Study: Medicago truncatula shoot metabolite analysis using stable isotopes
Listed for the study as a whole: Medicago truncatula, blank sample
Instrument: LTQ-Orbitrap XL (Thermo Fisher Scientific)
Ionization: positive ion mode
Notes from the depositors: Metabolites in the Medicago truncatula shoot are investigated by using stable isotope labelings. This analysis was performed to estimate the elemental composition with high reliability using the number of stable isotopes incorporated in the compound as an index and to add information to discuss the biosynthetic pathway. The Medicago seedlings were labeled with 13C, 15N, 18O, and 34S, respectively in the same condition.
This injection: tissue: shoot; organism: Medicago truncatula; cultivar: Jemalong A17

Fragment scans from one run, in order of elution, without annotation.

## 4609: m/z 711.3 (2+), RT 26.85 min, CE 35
STRONG (15-100%):
460.2, 542.2, 645.3, 678.4, 692.3, 693.2, 833.4, 879.3, 1011.2, 1289.2

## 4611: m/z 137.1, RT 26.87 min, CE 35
STRONG (15-100%):
88.9, 89.9
WEAK (0-15%):
81.0, 91.0, 95.0, 109.0, 116.8, 117.9, 119.0, 120.0

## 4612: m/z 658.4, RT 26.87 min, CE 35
STRONG (15-100%):
532.4, 533.4, 534.3, 627.3
WEAK (0-15%):
500.3, 513.4, 531.7, 535.3, 628.4, 642.4

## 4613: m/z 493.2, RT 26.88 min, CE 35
STRONG (15-100%):
246.2, 247.1, 352.4, 353.1, 354.2, 371.1, 458.8, 459.9, 477.2, 478.0

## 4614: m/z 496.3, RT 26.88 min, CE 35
STRONG (15-100%):
247.2, 248.1, 353.4, 354.1, 355.1, 372.1, 460.0, 460.9, 477.9, 478.9

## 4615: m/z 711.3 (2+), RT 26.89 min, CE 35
STRONG (15-100%):
542.5, 645.2, 665.4, 667.5, 678.5, 679.2, 693.2, 833.2, 879.4, 1289.3

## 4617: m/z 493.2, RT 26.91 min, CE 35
STRONG (15-100%):
247.2, 352.3, 353.2, 354.1, 370.1, 371.1, 458.9, 459.9, 477.0, 478.0

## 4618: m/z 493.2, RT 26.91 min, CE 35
STRONG (15-100%):
246.2, 351.4, 352.2, 353.1, 370.1, 371.1, 457.9, 458.8, 476.0, 476.9

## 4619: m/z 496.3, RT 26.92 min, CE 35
STRONG (15-100%):
247.2, 353.1, 354.1, 355.1, 371.3, 372.1, 459.9, 460.8, 477.9, 479.1

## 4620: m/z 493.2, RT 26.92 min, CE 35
STRONG (15-100%):
245.2, 351.0, 352.1, 369.1, 370.2, 457.2, 457.9, 474.7, 475.5, 476.1

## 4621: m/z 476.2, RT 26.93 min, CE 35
STRONG (15-100%):
235.1, 339.1, 353.0, 354.1, 357.0, 442.8, 460.0, 461.1
WEAK (0-15%):
371.1, 433.4

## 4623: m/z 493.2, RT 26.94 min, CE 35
STRONG (15-100%):
352.3, 353.2, 354.1, 370.4, 371.1, 372.1, 458.9, 460.0, 476.9, 478.0

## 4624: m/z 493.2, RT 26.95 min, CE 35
STRONG (15-100%):
246.2, 351.4, 352.2, 353.1, 370.1, 371.1, 457.8, 458.9, 475.9, 476.9

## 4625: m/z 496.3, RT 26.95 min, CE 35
STRONG (15-100%):
247.0, 248.1, 353.3, 354.2, 355.1, 372.1, 460.1, 460.8, 478.2, 479.0

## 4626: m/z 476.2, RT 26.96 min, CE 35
STRONG (15-100%):
235.2, 339.1, 352.9, 354.1, 357.1, 433.3, 442.6, 459.6, 460.3, 461.0

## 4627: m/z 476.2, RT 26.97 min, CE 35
STRONG (15-100%):
351.9, 353.1, 370.1, 432.5, 458.6, 459.2
WEAK (0-15%):
246.2, 371.3, 440.6, 460.2

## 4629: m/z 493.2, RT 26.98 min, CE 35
STRONG (15-100%):
247.1, 352.1, 353.2, 354.1, 371.0, 372.1, 458.8, 459.8, 477.0, 478.0

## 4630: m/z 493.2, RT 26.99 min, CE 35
STRONG (15-100%):
246.2, 351.5, 352.2, 353.0, 370.1, 371.1, 458.1, 458.8, 476.3, 477.1

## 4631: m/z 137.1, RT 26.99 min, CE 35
STRONG (15-100%):
90.0
WEAK (0-15%):
81.1, 91.0, 95.0, 109.1, 118.9, 120.0

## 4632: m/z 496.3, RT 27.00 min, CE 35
STRONG (15-100%):
247.1, 353.2, 354.1, 355.2, 372.1, 451.4, 459.8, 460.8, 478.3, 479.1

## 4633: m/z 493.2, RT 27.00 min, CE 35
STRONG (15-100%):
351.1, 352.0, 369.1, 370.1, 448.3, 457.2, 457.9, 474.4, 475.3, 476.1

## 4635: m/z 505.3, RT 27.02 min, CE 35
STRONG (15-100%):
237.1, 255.0, 256.0, 288.2, 289.1, 488.3, 489.2
WEAK (0-15%):
238.1, 290.1, 327.1

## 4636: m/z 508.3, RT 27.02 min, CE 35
STRONG (15-100%):
289.1, 290.2, 420.3, 490.4
WEAK (0-15%):
256.1, 257.1, 404.4, 419.3, 463.4, 489.4

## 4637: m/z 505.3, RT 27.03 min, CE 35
STRONG (15-100%):
255.1, 288.1, 418.3, 461.3, 487.6, 488.4
WEAK (0-15%):
237.0, 254.3, 402.4, 489.1

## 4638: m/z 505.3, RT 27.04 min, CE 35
STRONG (15-100%):
254.0, 287.1, 323.1, 324.3, 328.2, 460.3, 469.4, 486.7, 487.5, 488.2

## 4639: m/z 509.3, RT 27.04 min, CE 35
STRONG (15-100%):
290.1, 291.1
WEAK (0-15%):
257.1, 258.0, 405.3, 420.3, 421.3, 464.4, 490.6, 491.4

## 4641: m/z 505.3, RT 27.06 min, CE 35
STRONG (15-100%):
236.9, 238.1, 254.2, 255.1, 256.0, 289.2, 489.0, 490.0
WEAK (0-15%):
288.2, 488.2

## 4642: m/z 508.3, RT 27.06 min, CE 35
STRONG (15-100%):
289.0, 290.1, 420.3
WEAK (0-15%):
256.1, 257.2, 403.7, 404.4, 463.3, 490.0, 490.9

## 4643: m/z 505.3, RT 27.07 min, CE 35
STRONG (15-100%):
254.9, 288.1, 324.3, 325.3, 358.4, 402.3, 418.2, 461.3, 462.3, 488.2

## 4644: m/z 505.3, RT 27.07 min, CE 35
STRONG (15-100%):
287.1, 324.4, 402.2, 417.3, 460.4, 461.5, 476.4
WEAK (0-15%):
401.3, 449.4, 480.8
